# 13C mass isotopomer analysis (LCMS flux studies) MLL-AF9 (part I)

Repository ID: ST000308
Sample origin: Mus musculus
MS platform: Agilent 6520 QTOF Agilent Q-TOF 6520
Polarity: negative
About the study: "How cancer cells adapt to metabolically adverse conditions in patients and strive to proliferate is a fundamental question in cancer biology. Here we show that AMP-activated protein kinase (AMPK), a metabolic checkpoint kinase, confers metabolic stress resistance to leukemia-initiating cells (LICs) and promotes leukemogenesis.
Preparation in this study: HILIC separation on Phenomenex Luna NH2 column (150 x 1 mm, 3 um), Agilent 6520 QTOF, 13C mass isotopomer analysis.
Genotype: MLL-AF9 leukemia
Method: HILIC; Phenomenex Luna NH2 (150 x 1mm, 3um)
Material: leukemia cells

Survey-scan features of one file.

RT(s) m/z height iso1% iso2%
408 133.051 1.3e3 - -
408 256.235 1.2e3 - -
409 406.158 5.2e3 - -
410 158.081 1.7e3 - -
410 467.170 1.5e3 - -
412 121.029 2.6e3 - -
412 208.065 1.5e3 - -
412 588.478 1.3e3 - -
413 207.068 4.4e3 - -
413 391.287 2.1e3 - -
414 822.572 2.1e3 45 -
415 197.081 1.5e3 - -
415 193.053 1.4e3 - -
416 848.636 1.4e3 - -
417 747.557 2.2e3 - -
417 391.288 1.9e3 - -
418 275.104 1.8e3 - -
419 321.074 2.6e3 20 -
419 177.024 2.5e3 - -
419 327.034 2.0e3 - -
419 345.102 1.9e3 - -
420 770.533 1.5e3 - -
421 208.070 1.2e3 - -
422 445.131 2.1e3 31 -
422 826.558 1.7e3 - -
422 390.822 1.5e3 - -
422 517.148 1.3e3 48 -
423 221.092 1.7e3 - -
423 728.542 1.3e3 - -
423 461.202 1.3e3 - -
424 803.546 1.9e3 - -
424 693.322 1.7e3 43 -
425 289.058 1.9e3 - -
426 293.156 1.5e3 - -
426 271.151 1.3e3 - -
427 763.525 1.6e3 - -
427 217.002 1.4e3 - -
428 243.084 2.2e3 - -
428 345.095 1.9e3 - -
428 141.016 1.3e3 - -
